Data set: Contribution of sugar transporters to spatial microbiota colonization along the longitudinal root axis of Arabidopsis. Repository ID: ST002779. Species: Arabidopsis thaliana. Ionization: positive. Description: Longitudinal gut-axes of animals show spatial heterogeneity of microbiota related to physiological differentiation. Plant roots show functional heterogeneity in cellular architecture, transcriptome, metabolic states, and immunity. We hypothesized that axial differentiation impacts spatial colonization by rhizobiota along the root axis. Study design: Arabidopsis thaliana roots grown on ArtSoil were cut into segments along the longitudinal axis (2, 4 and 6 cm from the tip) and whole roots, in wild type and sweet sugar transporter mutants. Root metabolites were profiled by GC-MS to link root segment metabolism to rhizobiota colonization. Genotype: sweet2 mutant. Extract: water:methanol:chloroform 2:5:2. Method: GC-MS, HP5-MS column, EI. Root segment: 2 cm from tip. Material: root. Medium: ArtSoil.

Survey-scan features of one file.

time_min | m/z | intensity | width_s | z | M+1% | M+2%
16.70 | 247.1 | 1.6e3 | 2 | - | - | -
16.72 | 218.1 | 2.3e3 | 4 | - | - | -
16.85 | 179.0 | 2.5e3 | 2 | - | - | -
16.86 | 97.0 | 3.3e3 | 6 | - | - | -
16.86 | 139.0 | 3.1e3 | 2 | - | - | -
16.86 | 157.1 | 7.5e3 | 2 | 1 | 16 | -
16.86 | 155.1 | 3.4e3 | 2 | - | - | -
16.86 | 83.0 | 3.3e3 | 5 | - | - | -
16.86 | 150.0 | 2.1e3 | 2 | - | - | -
16.86 | 229.1 | 3.4e3 | 2 | 1 | 26 | -
16.86 | 337.2 | 3.4e3 | 2 | 1 | 28 | -
16.86 | 219.1 | 2.9e3 | 3 | - | - | -
16.86 | 111.0 | 2.0e3 | 4 | - | - | -
16.86 | 262.2 | 1.9e3 | 2 | - | - | -
16.86 | 220.1 | 1.5e3 | 2 | - | - | -
16.87 | 205.0 | 1.7e3 | 3 | - | - | -
16.88 | 329.1 | 1.7e3 | 2 | - | - | -
16.89 | 132.0 | 3.2e3 | 5 | - | - | -
16.89 | 117.0 | 1.1e4 | 5 | 1 | 13 | -
16.89 | 257.0 | 4.2e3 | 2 | - | - | -
16.89 | 84.0 | 2.9e3 | 3 | - | - | -
16.89 | 98.0 | 2.7e3 | 3 | - | - | -
16.89 | 264.2 | 2.0e3 | 2 | - | - | -
16.89 | 339.3 | 1.0e4 | 2 | 1 | 30 | -
16.89 | 129.0 | 9.3e3 | 6 | - | - | -
16.89 | 145.0 | 5.5e3 | 4 | - | - | -
16.89 | 243.1 | 3.5e3 | 2 | - | - | -
16.89 | 185.0 | 2.4e3 | 2 | - | - | -
16.89 | 222.1 | 2.3e3 | 2 | 1 | 24 | -
16.89 | 258.0 | 2.1e3 | 2 | - | - | -
16.89 | 110.0 | 2.0e3 | 4 | - | - | -
16.89 | 199.0 | 1.9e3 | 2 | - | - | -
16.89 | 169.0 | 1.7e3 | 2 | - | - | -
16.90 | 109.0 | 2.5e3 | 6 | - | - | -
16.90 | 82.1 | 1.9e3 | 6 | - | - | -
16.90 | 96.0 | 3.7e3 | 7 | - | - | -
16.90 | 160.0 | 2.4e3 | 2 | - | - | -
16.91 | 314.3 | 1.5e4 | 2 | 1 | 29 | 11
16.91 | 337.2 | 2.0e3 | 2 | 1 | 36 | -
16.91 | 95.0 | 4.6e3 | 3 | - | - | -
16.91 | 67.0 | 4.0e3 | 6 | - | - | -
16.91 | 81.0 | 3.8e3 | 5 | - | - | -
16.91 | 93.0 | 3.5e3 | 2 | - | - | -
16.92 | 135.0 | 2.9e3 | 3 | - | - | -
16.92 | 80.0 | 2.7e3 | 6 | - | - | -
16.92 | 108.0 | 2.6e3 | 3 | - | - | -
16.92 | 227.0 | 1.6e3 | 2 | - | - | -
16.92 | 156.0 | 3.4e3 | 2 | - | - | -
16.92 | 107.0 | 2.3e3 | 2 | - | - | -
16.92 | 121.0 | 2.3e3 | 3 | - | - | -
16.92 | 94.0 | 2.0e3 | 3 | - | - | -
16.92 | 299.0 | 1.7e3 | 3 | - | - | -
16.92 | 357.1 | 2.3e3 | 2 | - | - | -
16.94 | 339.3 | 7.9e3 | 2 | 1 | 30 | -
16.96 | 262.1 | 3.1e3 | 2 | - | - | -
16.96 | 189.0 | 2.4e3 | 2 | - | - | -
16.96 | 336.0 | 2.0e3 | 2 | - | - | -
16.96 | 337.1 | 1.6e3 | 2 | 1 | 33 | -
16.97 | 364.1 | 3.2e3 | 2 | - | - | -
16.97 | 394.2 | 2.4e3 | 2 | - | - | -
16.97 | 393.1 | 1.9e3 | 2 | - | - | -
16.97 | 305.1 | 2.2e3 | 2 | - | - | -
16.99 | 372.2 | 4.0e3 | 2 | 1 | 36 | 15
17.02 | 205.0 | 3.6e3 | 4 | - | - | -
17.02 | 219.1 | 4.9e3 | 3 | 1 | 24 | -
17.03 | 103.0 | 8.7e3 | 4 | - | - | -
17.05 | 168.1 | 3.5e3 | 2 | - | - | -
17.05 | 72.1 | 1.4e4 | 2 | - | - | -
17.05 | 61.0 | 1.3e4 | 2 | 1 | 10 | 8
17.05 | 89.0 | 1.3e4 | 2 | - | - | -
17.05 | 99.0 | 1.1e4 | 2 | - | - | -
17.05 | 173.1 | 8.6e3 | 2 | - | - | -
17.05 | 96.1 | 7.5e3 | 2 | - | - | -
17.05 | 68.1 | 6.0e3 | 2 | - | - | -
17.05 | 269.1 | 5.7e3 | 2 | - | - | -
17.05 | 87.0 | 4.9e3 | 2 | - | - | -
17.05 | 91.0 | 4.4e3 | 2 | - | - | -
17.05 | 155.0 | 4.2e3 | 2 | - | - | -
17.05 | 110.1 | 3.6e3 | 2 | - | - | -
17.05 | 141.0 | 2.6e3 | 2 | - | - | -
17.05 | 286.2 | 2.4e3 | 2 | - | - | -
17.05 | 94.0 | 2.3e3 | 2 | - | - | -
17.05 | 266.2 | 2.3e3 | 2 | - | - | -
17.05 | 177.1 | 1.8e3 | 2 | - | - | -
17.05 | 124.0 | 1.8e3 | 2 | - | - | -
17.05 | 238.2 | 1.7e3 | 1 | - | - | -
17.05 | 108.0 | 1.7e3 | 2 | - | - | -
17.05 | 151.0 | 1.5e3 | 2 | - | - | -
17.06 | 109.1 | 1.4e4 | 2 | - | - | -
17.06 | 105.0 | 1.4e4 | 2 | - | - | -
17.06 | 241.1 | 1.3e4 | 2 | - | - | -
17.06 | 215.1 | 1.3e4 | 2 | 1 | 26 | -
17.06 | 188.1 | 1.2e4 | 1 | - | - | -
17.06 | 327.2 | 1.2e4 | 2 | 1 | 30 | 14
17.06 | 112.1 | 1.1e4 | 2 | - | - | -
17.06 | 70.1 | 1.1e4 | 2 | - | - | -
17.06 | 135.1 | 9.8e3 | 2 | 1 | 17 | 28
17.06 | 255.1 | 9.6e3 | 2 | 1 | 28 | -
17.06 | 199.1 | 8.6e3 | 2 | 1 | 25 | -
17.06 | 229.1 | 8.5e3 | 2 | - | - | -
17.06 | 154.1 | 8.0e3 | 1 | - | - | -
17.06 | 93.0 | 8.0e3 | 2 | - | - | -
17.06 | 121.1 | 7.8e3 | 2 | 1 | 15 | -
17.06 | 311.2 | 7.7e3 | 2 | - | - | -
17.06 | 115.0 | 7.1e3 | 2 | - | - | -
17.06 | 223.2 | 7.0e3 | 1 | - | - | -
17.06 | 157.0 | 7.0e3 | 2 | - | - | -
17.06 | 355.3 | 6.9e3 | 2 | - | - | -
17.06 | 213.1 | 6.7e3 | 2 | - | - | -
17.06 | 125.1 | 6.7e3 | 2 | - | - | -
17.06 | 174.1 | 6.7e3 | 2 | - | - | -
17.06 | 285.2 | 6.6e3 | 2 | - | - | -
17.06 | 283.2 | 6.6e3 | 2 | 1 | 25 | -
17.06 | 101.0 | 6.2e3 | 2 | - | - | -
17.06 | 107.1 | 6.1e3 | 2 | - | - | -
17.06 | 82.1 | 5.8e3 | 2 | - | - | -
17.06 | 123.1 | 5.7e3 | 2 | - | - | -
17.06 | 339.2 | 4.8e3 | 2 | - | - | -
17.06 | 210.2 | 4.4e3 | 2 | - | - | -
17.06 | 86.1 | 4.4e3 | 2 | - | - | -
17.06 | 113.0 | 4.2e3 | 2 | - | - | -
17.06 | 139.1 | 3.8e3 | 2 | - | - | -
17.06 | 189.1 | 3.4e3 | 2 | - | - | -
17.06 | 153.1 | 3.4e3 | 2 | - | - | -
17.06 | 140.1 | 3.3e3 | 2 | - | - | -
17.06 | 312.2 | 3.1e3 | 2 | - | - | -
17.06 | 167.1 | 3.1e3 | 2 | - | - | -
17.06 | 88.0 | 2.8e3 | 2 | - | - | -
17.06 | 237.2 | 2.4e3 | 2 | - | - | -
17.06 | 325.2 | 2.2e3 | 2 | - | - | -
17.06 | 224.1 | 2.2e3 | 2 | - | - | -
17.06 | 175.0 | 2.2e3 | 3 | - | - | -
17.06 | 163.0 | 2.0e3 | 2 | - | - | -
17.06 | 214.1 | 1.9e3 | 1 | - | - | -
17.06 | 158.0 | 1.9e3 | 2 | - | - | -
17.06 | 102.0 | 1.8e3 | 2 | - | - | -
17.06 | 267.1 | 1.8e3 | 2 | - | - | -
17.06 | 126.0 | 4.7e3 | 3 | - | - | -
17.06 | 90.0 | 2.3e3 | 2 | - | - | -
17.06 | 106.0 | 2.3e3 | 3 | - | - | -
17.06 | 265.2 | 1.8e3 | 2 | - | - | -
17.06 | 114.0 | 1.6e3 | 2 | - | - | -
17.08 | 291.1 | 3.1e3 | 2 | - | - | -
17.09 | 373.1 | 3.5e3 | 2 | - | - | -
17.09 | 370.1 | 3.5e3 | 2 | - | - | -
17.09 | 387.1 | 3.4e3 | 2 | 1 | 39 | -
17.09 | 231.1 | 2.6e3 | 2 | - | - | -
17.09 | 191.1 | 1.3e4 | 2 | 1 | 22 | 21
17.09 | 422.1 | 8.8e3 | 2 | 1 | 40 | 20
17.09 | 217.1 | 8.3e3 | 2 | - | - | -
17.09 | 587.3 | 6.7e3 | 2 | 1 | 52 | -
17.09 | 204.1 | 6.1e3 | 3 | - | - | -
17.09 | 497.1 | 2.9e3 | 2 | 1 | 52 | -
17.09 | 245.1 | 2.8e3 | 4 | - | - | -
17.09 | 226.0 | 2.5e3 | 2 | - | - | -
17.09 | 331.1 | 2.2e3 | 5 | - | - | -
17.09 | 195.0 | 2.0e3 | 3 | - | - | -
17.09 | 190.0 | 1.9e3 | 2 | - | - | -
17.09 | 367.1 | 1.7e3 | 2 | 1 | 40 | -
17.10 | 398.1 | 8.2e3 | 2 | 1 | 31 | 19
17.10 | 369.1 | 7.1e3 | 2 | - | - | -
17.10 | 230.1 | 6.0e3 | 3 | - | - | -
17.10 | 318.1 | 6.0e3 | 2 | 1 | 35 | 19
17.10 | 270.1 | 5.6e3 | 2 | - | - | -
17.10 | 345.1 | 4.7e3 | 2 | 1 | 38 | -
17.10 | 407.1 | 4.2e3 | 2 | 1 | 34 | -
17.10 | 305.1 | 4.1e3 | 2 | - | - | -
17.10 | 225.0 | 3.4e3 | 2 | - | - | -
17.10 | 181.0 | 3.3e3 | 2 | - | - | -
17.10 | 394.1 | 3.3e3 | 2 | - | - | -
17.10 | 433.2 | 3.1e3 | 2 | - | - | -
17.10 | 389.1 | 2.8e3 | 2 | 1 | 28 | -
17.10 | 308.0 | 2.7e3 | 2 | - | - | -
17.10 | 142.0 | 2.7e3 | 2 | - | - | -
17.10 | 383.1 | 2.4e3 | 2 | - | - | -
17.10 | 395.1 | 1.7e3 | 2 | - | - | -
17.10 | 170.0 | 1.7e3 | 3 | - | - | -
17.10 | 371.1 | 1.6e3 | 2 | - | - | -
17.10 | 239.0 | 6.8e3 | 2 | 1 | 26 | -
17.10 | 169.0 | 3.7e3 | 2 | - | - | -
17.10 | 432.2 | 2.8e3 | 2 | - | - | -
17.10 | 306.1 | 2.4e3 | 2 | - | - | -
17.10 | 589.2 | 2.3e3 | 2 | 1 | 36 | 11
17.10 | 197.0 | 1.8e3 | 2 | - | - | -
17.12 | 184.0 | 1.8e3 | 2 | - | - | -
17.12 | 242.1 | 1.4e4 | 2 | - | - | -
17.12 | 128.0 | 7.6e3 | 2 | - | - | -
17.12 | 325.1 | 6.7e3 | 1 | - | - | -
17.12 | 183.1 | 6.5e3 | 2 | - | - | -
17.12 | 100.0 | 3.6e3 | 2 | - | - | -
17.12 | 218.1 | 3.2e3 | 8 | - | - | -
17.12 | 297.1 | 2.3e3 | 2 | - | - | -
17.12 | 274.1 | 2.2e3 | 1 | - | - | -
17.12 | 154.0 | 2.2e3 | 2 | - | - | -
17.12 | 216.1 | 2.0e3 | 2 | - | - | -
17.12 | 114.0 | 1.6e3 | 2 | - | - | -
17.12 | 156.1 | 1.3e4 | 3 | - | - | -
17.12 | 326.1 | 2.5e3 | 1 | - | - | -
17.12 | 259.1 | 2.3e3 | 2 | - | - | -
17.12 | 324.1 | 2.0e3 | 2 | - | - | -
17.12 | 488.2 | 1.9e3 | 2 | 1 | 36 | 26
17.12 | 516.2 | 1.9e3 | 1 | - | - | -
17.13 | 179.0 | 4.6e3 | 2 | - | - | -
17.19 | 325.0 | 1.6e3 | 1 | - | - | -
17.19 | 189.0 | 2.9e3 | 2 | - | - | -
17.19 | 221.0 | 2.2e3 | 2 | - | - | -
17.19 | 173.0 | 1.9e3 | 2 | - | - | -
17.19 | 277.1 | 1.7e3 | 2 | 1 | 31 | -
17.20 | 103.0 | 1.2e4 | 2 | 1 | 12 | -
17.20 | 334.1 | 9.8e3 | 2 | - | - | -
17.20 | 172.1 | 4.7e3 | 2 | - | - | -
17.20 | 335.1 | 4.2e3 | 2 | - | - | -
17.20 | 394.2 | 4.0e3 | 2 | 1 | 43 | 24
17.20 | 235.1 | 2.9e3 | 2 | 1 | 16 | 19
17.20 | 305.1 | 2.8e3 | 2 | - | - | -
17.20 | 364.2 | 2.5e3 | 2 | - | - | -
17.20 | 393.1 | 2.4e3 | 2 | - | - | -
17.20 | 336.1 | 1.6e3 | 2 | - | - | -
17.20 | 230.0 | 1.8e3 | 3 | - | - | -
17.20 | 365.2 | 1.7e3 | 2 | - | - | -
17.27 | 253.0 | 2.4e3 | 4 | - | - | -
17.29 | 355.0 | 4.2e3 | 2 | - | - | -
17.29 | 221.1 | 3.8e3 | 2 | 1 | 22 | -
17.29 | 429.1 | 3.8e3 | 2 | 1 | 45 | -
17.29 | 356.0 | 1.7e3 | 2 | - | - | -
17.30 | 156.0 | 4.7e3 | 2 | - | - | -
17.30 | 341.0 | 1.6e3 | 5 | - | - | -
17.33 | 284.2 | 5.6e3 | 2 | 1 | 24 | -
17.33 | 152.1 | 2.3e3 | 2 | - | - | -
17.33 | 123.0 | 1.7e3 | 2 | - | - | -
17.33 | 70.0 | 2.6e3 | 2 | - | - | -
17.37 | 217.1 | 4.7e3 | 2 | - | - | -
17.37 | 169.0 | 1.9e3 | 1 | - | - | -
17.38 | 361.1 | 4.7e3 | 2 | 1 | 37 | 20
17.38 | 331.1 | 1.6e3 | 2 | - | - | -
17.38 | 218.1 | 6.4e3 | 2 | 1 | 26 | 15
17.39 | 161.0 | 2.4e3 | 2 | - | - | -
17.39 | 117.9 | 1.6e3 | 2 | - | - | -
17.39 | 117.0 | 9.0e3 | 2 | - | - | -
17.39 | 116.0 | 4.0e3 | 2 | - | - | -
17.39 | 101.0 | 2.0e3 | 3 | - | - | -
17.61 | 290.1 | 5.4e3 | 3 | 1 | 29 | 15
17.62 | 319.1 | 2.5e3 | 3 | 1 | 34 | -
17.62 | 165.0 | 2.0e3 | 2 | - | - | -
17.62 | 205.0 | 2.1e3 | 3 | - | - | -
17.63 | 156.0 | 2.2e3 | 5 | - | - | -
17.63 | 342.1 | 2.6e3 | 2 | - | - | -
17.69 | 221.0 | 3.9e3 | 2 | 1 | 22 | 19
17.69 | 204.0 | 1.9e3 | 3 | - | - | -
17.80 | 204.1 | 2.8e3 | 4 | - | - | -
17.82 | 218.0 | 2.4e3 | 3 | - | - | -
17.83 | 315.1 | 1.2e4 | 2 | 1 | 25 | 15
17.83 | 217.1 | 7.8e3 | 2 | - | - | -
17.83 | 101.0 | 1.7e3 | 3 | - | - | -
17.83 | 299.1 | 8.5e3 | 2 | 1 | 24 | 15
17.83 | 357.1 | 2.0e3 | 3 | - | - | -
17.84 | 387.1 | 4.2e3 | 2 | 1 | 40 | 24
17.84 | 157.0 | 1.6e3 | 3 | - | - | -
17.91 | 103.0 | 4.4e3 | 3 | - | - | -
17.91 | 186.0 | 2.4e3 | 2 | - | - | -
17.91 | 189.0 | 2.3e3 | 2 | - | - | -
17.91 | 315.1 | 9.0e3 | 2 | 1 | 30 | 19
17.91 | 357.1 | 8.4e3 | 2 | 1 | 33 | 18
17.91 | 160.0 | 8.3e3 | 2 | - | - | -
17.91 | 133.0 | 7.0e3 | 3 | 1 | 18 | -
17.91 | 191.0 | 5.0e3 | 3 | - | - | -
17.91 | 157.0 | 4.7e3 | 2 | - | - | -
17.91 | 161.0 | 4.1e3 | 2 | - | - | -
17.91 | 204.0 | 3.7e3 | 2 | - | - | -
17.91 | 331.1 | 3.5e3 | 2 | 1 | 36 | 23
17.91 | 101.0 | 3.1e3 | 2 | - | - | -
17.91 | 130.0 | 2.6e3 | 2 | - | - | -
17.91 | 205.0 | 1.9e3 | 2 | - | - | -
17.91 | 143.0 | 1.8e3 | 2 | - | - | -
17.91 | 231.0 | 1.8e3 | 2 | - | - | -
17.91 | 228.0 | 1.5e3 | 2 | - | - | -
17.92 | 247.1 | 1.1e4 | 2 | 1 | 26 | 11
17.92 | 217.1 | 1.1e4 | 2 | - | - | -
17.92 | 129.0 | 8.5e3 | 2 | - | - | -
17.92 | 218.0 | 3.5e3 | 2 | - | - | -
17.92 | 471.2 | 3.4e3 | 2 | 1 | 51 | 29
17.92 | 116.0 | 3.1e3 | 2 | - | - | -
17.92 | 211.0 | 2.4e3 | 2 | - | - | -
17.92 | 230.0 | 2.3e3 | 2 | - | - | -
17.92 | 283.0 | 2.1e3 | 3 | - | - | -
17.92 | 192.0 | 1.6e3 | 2 | - | - | -
17.92 | 225.0 | 1.6e3 | 2 | - | - | -
17.92 | 341.0 | 1.5e3 | 3 | - | - | -
17.92 | 314.1 | 3.9e3 | 2 | - | - | -
17.92 | 89.0 | 2.5e3 | 2 | - | - | -
17.92 | 193.0 | 2.3e3 | 3 | - | - | -
18.00 | 116.0 | 3.2e3 | 2 | - | - | -
18.00 | 132.0 | 2.5e3 | 2 | - | - | -
18.00 | 256.1 | 1.9e3 | 2 | - | - | -
18.00 | 131.0 | 1.2e4 | 2 | - | - | -
18.00 | 282.1 | 3.2e3 | 2 | - | - | -
18.00 | 144.0 | 2.1e3 | 2 | - | - | -
18.00 | 128.0 | 1.7e3 | 2 | - | - | -
18.01 | 115.0 | 1.7e3 | 7 | - | - | -
18.01 | 285.2 | 2.5e3 | 2 | - | - | -
18.02 | 267.0 | 1.7e3 | 2 | - | - | -
18.02 | 245.0 | 1.7e3 | 2 | - | - | -
18.02 | 417.2 | 1.7e3 | 2 | 1 | 38 | -
18.02 | 205.0 | 1.6e3 | 4 | - | - | -
18.05 | 315.1 | 2.5e3 | 3 | - | - | -
18.05 | 387.1 | 5.5e3 | 2 | - | - | -
18.05 | 388.1 | 2.5e3 | 2 | - | - | -
18.05 | 357.1 | 2.2e3 | 2 | 1 | 35 | 29
18.05 | 157.0 | 1.7e3 | 3 | - | - | -
18.05 | 299.0 | 7.3e3 | 2 | 1 | 27 | 14
18.05 | 247.1 | 2.4e3 | 2 | 1 | 26 | 29
18.11 | 156.0 | 1.8e3 | 3 | - | - | -
18.11 | 70.0 | 1.7e3 | 4 | - | - | -
18.11 | 129.0 | 4.2e3 | 2 | - | - | -
18.17 | 217.1 | 7.8e3 | 2 | 1 | 26 | 24
18.17 | 305.1 | 1.6e3 | 2 | - | - | -
18.18 | 204.1 | 4.7e3 | 2 | - | - | -
18.18 | 292.1 | 2.2e3 | 2 | - | - | -
18.21 | 239.1 | 2.7e3 | 2 | 1 | 27 | -
18.22 | 116.0 | 1.8e3 | 7 | - | - | -
18.22 | 144.0 | 1.9e3 | 2 | - | - | -
18.23 | 128.0 | 1.6e3 | 7 | - | - | -
18.23 | 341.0 | 2.0e3 | 2 | - | - | -
18.24 | 355.1 | 6.6e3 | 2 | 1 | 33 | 28
18.24 | 221.1 | 6.2e3 | 2 | 1 | 26 | 18
18.24 | 503.1 | 2.9e3 | 2 | 1 | 52 | -
18.24 | 431.0 | 1.8e3 | 2 | 1 | 30 | -
18.24 | 281.0 | 8.0e3 | 2 | 1 | 32 | 29
18.24 | 295.0 | 1.9e3 | 2 | - | - | -
18.24 | 429.1 | 5.3e3 | 2 | 1 | 43 | -
18.24 | 205.1 | 3.1e3 | 2 | - | - | -
18.24 | 259.1 | 1.8e3 | 2 | - | - | -
18.24 | 84.0 | 1.6e3 | 8 | - | - | -
18.25 | 191.0 | 5.9e3 | 3 | 1 | 22 | -
18.25 | 331.1 | 3.4e3 | 2 | - | - | -
18.25 | 262.0 | 1.7e3 | 2 | - | - | -
18.25 | 217.1 | 6.6e3 | 4 | - | - | -
18.25 | 319.1 | 1.8e3 | 3 | 1 | 36 | 24
18.25 | 307.1 | 1.8e3 | 2 | - | - | -
18.26 | 129.0 | 2.6e3 | 4 | - | - | -
18.27 | 204.0 | 2.8e3 | 3 | - | - | -
18.36 | 132.0 | 3.3e3 | 2 | - | - | -
18.37 | 117.0 | 5.0e3 | 2 | 1 | 17 | -
18.37 | 145.0 | 2.3e3 | 2 | - | - | -
18.37 | 369.3 | 4.8e3 | 2 | 1 | 28 | 11
18.37 | 218.0 | 2.0e3 | 2 | - | - | -
18.42 | 365.1 | 1.9e3 | 2 | - | - | -
18.43 | 366.1 | 1.7e3 | 2 | - | - | -
18.55 | 346.1 | 2.5e3 | 2 | 1 | 38 | 20
18.55 | 218.0 | 1.9e3 | 3 | - | - | -
18.55 | 316.1 | 3.5e3 | 2 | - | - | -
18.55 | 317.1 | 2.6e3 | 2 | - | - | -
18.55 | 389.1 | 2.6e3 | 2 | 1 | 32 | 26
18.56 | 318.1 | 1.4e4 | 2 | 1 | 29 | 17
18.56 | 315.1 | 9.6e3 | 2 | - | - | -
18.56 | 299.1 | 9.5e3 | 2 | 1 | 24 | 18
18.56 | 217.1 | 6.8e3 | 3 | - | - | -
18.56 | 387.1 | 4.5e3 | 2 | 1 | 41 | -
18.56 | 343.0 | 1.6e3 | 2 | - | - | -
18.56 | 204.0 | 2.4e3 | 3 | - | - | -
18.63 | 295.1 | 1.8e3 | 1 | - | - | -
18.64 | 221.0 | 2.9e3 | 2 | 1 | 26 | -
18.71 | 129.0 | 2.7e3 | 2 | - | - | -
18.72 | 201.0 | 1.6e3 | 2 | - | - | -
18.77 | 112.1 | 1.7e3 | 1 | - | - | -
18.77 | 430.1 | 3.1e3 | 2 | 1 | 46 | -
18.77 | 360.1 | 3.2e3 | 1 | 1 | 31 | 19
18.77 | 205.1 | 2.3e3 | 2 | - | - | -
18.78 | 520.3 | 1.8e3 | 2 | - | - | -
18.89 | 165.0 | 1.5e3 | 2 | - | - | -
18.91 | 243.0 | 1.9e3 | 2 | - | - | -
18.94 | 91.0 | 1.6e3 | 11 | - | - | -
18.95 | 204.0 | 3.3e3 | 2 | - | - | -
18.96 | 361.1 | 1.7e3 | 2 | 1 | 32 | 20
19.01 | 130.0 | 1.7e3 | 2 | - | - | -
19.04 | 157.0 | 1.8e3 | 2 | - | - | -
19.04 | 273.1 | 1.7e3 | 3 | 1 | 30 | -
19.04 | 363.1 | 1.8e3 | 3 | - | - | -
19.04 | 217.1 | 5.5e3 | 4 | - | - | -
19.06 | 117.0 | 6.2e3 | 3 | 1 | 14 | 22
19.06 | 161.0 | 1.7e3 | 2 | - | - | -
19.07 | 116.0 | 2.8e3 | 2 | - | - | -
19.10 | 361.2 | 5.3e3 | 2 | 1 | 32 | 20
19.10 | 172.1 | 2.9e3 | 2 | - | - | -
19.10 | 169.0 | 1.8e3 | 2 | - | - | -
19.11 | 271.0 | 1.6e3 | 2 | - | - | -
19.11 | 243.0 | 1.5e3 | 2 | - | - | -
19.12 | 295.0 | 3.3e3 | 2 | 1 | 28 | -
19.13 | 221.1 | 1.0e4 | 2 | 1 | 26 | 14
19.13 | 356.1 | 5.2e3 | 2 | - | - | -
19.13 | 341.0 | 3.8e3 | 2 | 1 | 38 | -
19.13 | 503.1 | 3.0e3 | 2 | - | - | -
19.13 | 266.9 | 2.3e3 | 2 | - | - | -
19.13 | 415.0 | 1.6e3 | 2 | - | - | -
19.13 | 355.1 | 1.3e4 | 2 | - | - | -
19.13 | 281.0 | 1.2e4 | 2 | 1 | 31 | 19
19.13 | 429.1 | 6.3e3 | 2 | 1 | 44 | 28
19.13 | 357.0 | 3.5e3 | 2 | 1 | 27 | 12
19.13 | 218.1 | 1.9e3 | 4 | - | - | -
19.13 | 326.9 | 1.9e3 | 3 | 1 | 34 | -
